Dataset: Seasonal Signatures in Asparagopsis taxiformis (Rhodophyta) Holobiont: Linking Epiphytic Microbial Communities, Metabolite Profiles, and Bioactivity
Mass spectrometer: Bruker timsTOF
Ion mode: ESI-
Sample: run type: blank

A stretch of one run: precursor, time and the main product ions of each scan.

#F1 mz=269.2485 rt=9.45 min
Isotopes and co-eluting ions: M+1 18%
269.249  999

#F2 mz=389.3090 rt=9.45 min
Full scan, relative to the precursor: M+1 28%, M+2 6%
329.287  999

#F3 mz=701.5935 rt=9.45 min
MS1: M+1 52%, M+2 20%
641.573  999
642.576  474
312.296  94
643.576  93
227.204  45

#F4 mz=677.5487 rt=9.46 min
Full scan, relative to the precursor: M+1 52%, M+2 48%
126.907  999

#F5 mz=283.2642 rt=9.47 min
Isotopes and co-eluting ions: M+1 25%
283.264  999
282.250  130

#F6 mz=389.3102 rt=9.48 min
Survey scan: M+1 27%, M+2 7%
329.289  999

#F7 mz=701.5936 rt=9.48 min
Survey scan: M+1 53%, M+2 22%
641.573  999
642.577  524
643.576  213
312.290  56
496.277  52

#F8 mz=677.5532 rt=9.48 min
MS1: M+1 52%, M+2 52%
126.906  999
407.264  828

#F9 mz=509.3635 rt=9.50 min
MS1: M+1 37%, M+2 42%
509.266  999
509.254  735

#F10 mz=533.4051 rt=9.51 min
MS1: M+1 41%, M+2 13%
473.385  999
474.387  499
126.904  197
475.385  111

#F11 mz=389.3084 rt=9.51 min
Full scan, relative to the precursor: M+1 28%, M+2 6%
329.285  999

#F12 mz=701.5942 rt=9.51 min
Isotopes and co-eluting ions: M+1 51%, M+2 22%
641.574  999
642.576  610
643.574  157
312.290  120
496.286  52
641.467  32

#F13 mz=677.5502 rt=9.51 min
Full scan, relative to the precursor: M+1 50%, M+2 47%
126.906  999

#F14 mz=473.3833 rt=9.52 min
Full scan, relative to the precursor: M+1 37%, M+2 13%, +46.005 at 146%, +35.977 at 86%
473.386  999
388.277  166
457.352  111

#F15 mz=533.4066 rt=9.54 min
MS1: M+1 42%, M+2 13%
473.385  999
474.388  395
126.906  94
475.392  90
312.294  46
219.088  36

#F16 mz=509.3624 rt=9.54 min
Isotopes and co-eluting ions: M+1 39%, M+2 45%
363.179  999
493.160  677
126.905  612

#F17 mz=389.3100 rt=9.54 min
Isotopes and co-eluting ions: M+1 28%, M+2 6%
329.291  999

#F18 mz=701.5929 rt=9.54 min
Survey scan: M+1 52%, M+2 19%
641.574  999
642.576  503
643.576  142
312.290  86
642.534  33

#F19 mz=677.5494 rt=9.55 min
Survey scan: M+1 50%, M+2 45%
126.904  999

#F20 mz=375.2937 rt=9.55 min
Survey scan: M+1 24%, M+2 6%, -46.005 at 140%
281.248  999

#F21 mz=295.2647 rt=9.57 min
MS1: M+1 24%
295.263  999
220.904  61

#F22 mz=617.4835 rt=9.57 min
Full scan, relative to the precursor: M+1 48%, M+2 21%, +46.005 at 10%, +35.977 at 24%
602.457  999
531.372  988
363.185  908
601.454  846
532.380  579
603.456  437
364.193  272
617.483  261
365.194  216

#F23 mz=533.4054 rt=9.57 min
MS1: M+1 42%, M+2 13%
473.384  999
474.386  372
126.905  118
475.384  106

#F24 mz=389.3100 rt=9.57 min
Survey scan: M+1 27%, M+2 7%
329.290  999

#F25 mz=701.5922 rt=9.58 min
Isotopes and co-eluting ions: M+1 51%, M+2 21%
641.574  999
642.575  374
643.573  172
312.293  114
476.273  55
313.294  39

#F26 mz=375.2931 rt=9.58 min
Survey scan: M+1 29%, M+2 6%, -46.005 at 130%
317.136  999

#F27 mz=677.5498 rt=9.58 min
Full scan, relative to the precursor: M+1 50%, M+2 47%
541.992  999

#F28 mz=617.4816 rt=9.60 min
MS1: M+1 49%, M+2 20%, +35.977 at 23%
363.186  999
601.453  986
531.372  929
602.454  393
126.905  349
617.479  288
601.426  244
364.186  209
532.372  205
603.450  183

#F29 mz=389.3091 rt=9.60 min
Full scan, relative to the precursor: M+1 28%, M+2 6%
329.286  999
295.267  305
155.104  274
330.294  274

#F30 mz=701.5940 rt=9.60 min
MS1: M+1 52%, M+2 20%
641.572  999
642.576  470
312.291  252
643.573  154
476.277  59
516.278  51
313.295  49
456.266  40
496.278  31

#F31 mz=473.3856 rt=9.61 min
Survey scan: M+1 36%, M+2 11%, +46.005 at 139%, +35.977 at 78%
473.385  999
219.088  158

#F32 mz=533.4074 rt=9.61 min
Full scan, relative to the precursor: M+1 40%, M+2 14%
473.385  999
474.388  319
126.905  131
475.383  106
329.293  43
219.085  36

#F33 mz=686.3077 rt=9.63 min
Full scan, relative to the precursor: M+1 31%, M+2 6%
641.573  999
642.578  310
312.289  204
643.576  111
477.276  86

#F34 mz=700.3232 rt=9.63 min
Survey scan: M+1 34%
641.572  999
642.574  333
312.291  325
516.286  107
313.294  73
476.272  61
496.286  46
497.290  40

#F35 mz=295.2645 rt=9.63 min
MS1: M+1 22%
295.265  999
238.911  123

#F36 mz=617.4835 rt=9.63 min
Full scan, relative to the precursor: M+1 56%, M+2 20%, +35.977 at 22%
531.371  999
363.182  764
601.451  756
532.372  299
126.905  219
602.459  219
617.492  191
364.191  175
602.448  175
603.451  151

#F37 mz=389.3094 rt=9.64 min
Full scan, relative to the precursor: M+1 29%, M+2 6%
329.288  999

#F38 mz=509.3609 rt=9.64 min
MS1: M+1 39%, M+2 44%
126.905  999

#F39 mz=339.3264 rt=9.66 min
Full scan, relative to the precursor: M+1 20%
339.326  999
295.266  515

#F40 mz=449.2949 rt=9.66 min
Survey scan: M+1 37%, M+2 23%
363.186  999
433.263  776
364.188  317
434.266  280
435.262  182

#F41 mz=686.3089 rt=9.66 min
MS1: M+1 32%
641.573  999
642.577  306
312.290  274
516.286  98
391.027  70

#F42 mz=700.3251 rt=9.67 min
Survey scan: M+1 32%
641.572  999
312.292  427
642.575  298
313.293  81
516.290  74
477.275  70
476.273  61
496.281  58
497.290  43
540.271  37
456.271  34
643.571  31

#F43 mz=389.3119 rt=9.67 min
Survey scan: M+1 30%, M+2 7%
329.287  999

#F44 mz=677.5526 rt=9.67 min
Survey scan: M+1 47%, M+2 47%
126.906  999
171.139  558

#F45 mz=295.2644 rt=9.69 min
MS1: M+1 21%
295.264  999
226.864  20

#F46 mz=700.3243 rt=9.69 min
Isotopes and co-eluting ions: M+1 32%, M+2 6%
641.574  999
312.291  644
642.573  279
313.295  151
496.282  100
476.278  87
516.292  73
456.270  64
264.991  48
305.001  41
426.278  37
517.290  37

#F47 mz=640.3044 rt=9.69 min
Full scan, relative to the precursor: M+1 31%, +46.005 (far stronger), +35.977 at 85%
161.101  999
126.906  569

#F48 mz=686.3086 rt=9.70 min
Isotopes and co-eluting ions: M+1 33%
641.575  999
642.576  232
312.293  176
476.282  122
496.279  69

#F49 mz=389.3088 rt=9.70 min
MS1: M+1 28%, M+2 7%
329.288  999
330.290  387

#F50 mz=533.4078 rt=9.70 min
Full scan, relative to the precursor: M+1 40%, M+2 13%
473.385  999
474.385  349
126.904  91
475.384  66

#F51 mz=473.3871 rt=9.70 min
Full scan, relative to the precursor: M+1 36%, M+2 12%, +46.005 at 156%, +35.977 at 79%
473.385  999
473.282  130

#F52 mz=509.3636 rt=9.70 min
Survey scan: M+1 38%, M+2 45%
424.992  999
433.259  999

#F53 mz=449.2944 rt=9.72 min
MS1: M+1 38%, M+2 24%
363.183  999
433.257  448
364.189  305
405.285  194
163.001  163
434.270  160
410.256  135
435.275  128

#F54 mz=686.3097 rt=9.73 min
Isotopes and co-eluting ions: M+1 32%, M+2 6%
641.576  999
312.290  557
642.574  357
496.284  177
305.007  82
476.277  75

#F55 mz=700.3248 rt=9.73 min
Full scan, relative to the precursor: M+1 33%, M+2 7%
641.572  999
312.291  646
642.576  273
313.294  145
476.276  95
516.291  92
456.265  80
496.282  65
305.000  45
216.990  34
497.285  32

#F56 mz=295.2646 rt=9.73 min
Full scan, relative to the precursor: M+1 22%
295.265  999

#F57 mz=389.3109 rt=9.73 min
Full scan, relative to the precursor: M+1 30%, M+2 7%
329.287  999

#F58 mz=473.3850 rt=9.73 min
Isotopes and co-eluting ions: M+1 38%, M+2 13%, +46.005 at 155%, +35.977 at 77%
473.384  999

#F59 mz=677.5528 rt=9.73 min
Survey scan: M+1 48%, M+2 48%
126.906  999
531.383  888
617.486  682
295.258  619

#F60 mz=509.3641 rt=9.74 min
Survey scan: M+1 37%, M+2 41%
509.263  999

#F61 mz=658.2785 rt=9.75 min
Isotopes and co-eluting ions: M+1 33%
611.322  999
312.296  917
313.294  835
284.262  737
213.149  606

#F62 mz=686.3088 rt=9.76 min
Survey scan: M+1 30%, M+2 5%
641.573  999
312.292  457
642.576  415
313.295  129
134.894  116
516.288  83
541.279  81
126.906  77
264.986  75

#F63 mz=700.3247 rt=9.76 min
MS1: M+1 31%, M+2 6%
641.575  999
312.291  546
642.576  310
313.295  118
496.281  107
516.286  80
476.276  61
497.281  44
456.268  42
643.576  34
477.276  33

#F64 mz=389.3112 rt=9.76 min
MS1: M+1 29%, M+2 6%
329.288  999
330.288  319

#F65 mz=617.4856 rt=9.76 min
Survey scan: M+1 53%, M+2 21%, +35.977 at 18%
363.182  999
531.373  740
601.452  686
602.455  651
364.187  348
532.373  284
617.487  259
603.453  195
600.764  172
533.365  121

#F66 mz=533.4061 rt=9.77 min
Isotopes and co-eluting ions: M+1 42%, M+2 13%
473.385  999
474.389  471
475.388  118
126.907  48

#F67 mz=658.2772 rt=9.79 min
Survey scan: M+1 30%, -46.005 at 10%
611.328  999

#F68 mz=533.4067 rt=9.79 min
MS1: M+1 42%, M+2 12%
473.386  999
474.387  358
475.384  116
126.905  67

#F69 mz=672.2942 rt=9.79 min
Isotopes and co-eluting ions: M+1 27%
284.261  999
468.258  682
282.280  506
285.263  446
488.258  344
448.251  324
283.280  290

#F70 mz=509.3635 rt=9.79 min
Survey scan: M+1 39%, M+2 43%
126.904  999

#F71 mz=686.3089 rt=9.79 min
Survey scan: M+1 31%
641.574  999
642.575  343
312.293  198
134.895  126
476.271  111
496.279  102
329.289  92
312.277  81

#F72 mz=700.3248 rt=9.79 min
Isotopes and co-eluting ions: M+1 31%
641.574  999
312.291  488
642.574  208
313.295  120
476.278  61
516.287  52
456.272  50
305.006  45
496.287  42
497.282  41

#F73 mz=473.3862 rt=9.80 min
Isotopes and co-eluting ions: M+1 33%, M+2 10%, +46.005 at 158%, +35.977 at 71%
473.384  999
219.086  109

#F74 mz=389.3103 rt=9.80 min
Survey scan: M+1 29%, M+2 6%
329.287  999

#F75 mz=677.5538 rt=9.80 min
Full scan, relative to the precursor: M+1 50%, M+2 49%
126.905  999

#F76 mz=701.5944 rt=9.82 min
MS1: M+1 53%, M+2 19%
641.574  999
642.575  623
312.292  453
643.575  142
313.297  117
516.288  63
496.286  57
477.282  48
476.277  44
456.272  39
304.998  39
458.135  34

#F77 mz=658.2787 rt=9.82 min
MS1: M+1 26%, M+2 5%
284.263  999
448.249  828
312.296  658
223.031  585

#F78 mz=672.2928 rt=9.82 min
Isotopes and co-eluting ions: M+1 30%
284.261  999
285.267  384
469.251  258
488.257  242
611.330  192
282.282  184
469.264  154
468.251  142

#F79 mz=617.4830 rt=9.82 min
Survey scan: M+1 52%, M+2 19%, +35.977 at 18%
531.374  999
601.451  914
363.184  613
617.486  306
532.370  246
602.457  204
602.444  201
364.190  190

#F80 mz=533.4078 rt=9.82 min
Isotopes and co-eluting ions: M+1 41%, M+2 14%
473.386  999
474.388  378
475.389  121
126.904  38

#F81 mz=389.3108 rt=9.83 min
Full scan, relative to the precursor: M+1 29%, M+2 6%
329.290  999
330.286  819

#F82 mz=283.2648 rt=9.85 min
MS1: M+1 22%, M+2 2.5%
283.265  999
265.569  16

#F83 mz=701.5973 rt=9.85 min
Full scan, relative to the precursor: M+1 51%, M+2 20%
641.573  999
642.576  485
312.292  372
313.293  118
643.574  114
496.280  56
516.284  39
476.274  33

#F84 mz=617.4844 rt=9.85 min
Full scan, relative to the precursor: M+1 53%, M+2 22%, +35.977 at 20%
531.374  999
601.452  773
532.379  470
602.456  407
363.186  404
617.488  286
283.265  252
364.187  238
284.269  203
144.991  155
283.257  135
603.445  117
597.345  106

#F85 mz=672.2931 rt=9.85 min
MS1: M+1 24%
284.260  999
282.279  492
428.235  468
285.261  448
613.320  246

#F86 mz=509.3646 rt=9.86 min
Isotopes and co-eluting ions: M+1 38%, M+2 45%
255.238  999
116.928  803
363.184  744

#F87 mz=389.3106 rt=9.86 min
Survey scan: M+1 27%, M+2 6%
329.287  999
330.294  405
174.057  379

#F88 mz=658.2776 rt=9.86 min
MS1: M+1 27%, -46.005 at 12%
284.261  999
313.300  877

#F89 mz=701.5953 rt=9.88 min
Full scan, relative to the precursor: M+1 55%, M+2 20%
641.574  999
642.578  546
312.290  299
643.574  158
313.293  60
496.286  47
476.261  34

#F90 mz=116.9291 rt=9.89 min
116.928  999

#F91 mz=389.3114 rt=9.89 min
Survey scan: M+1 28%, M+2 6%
329.290  999
330.285  478
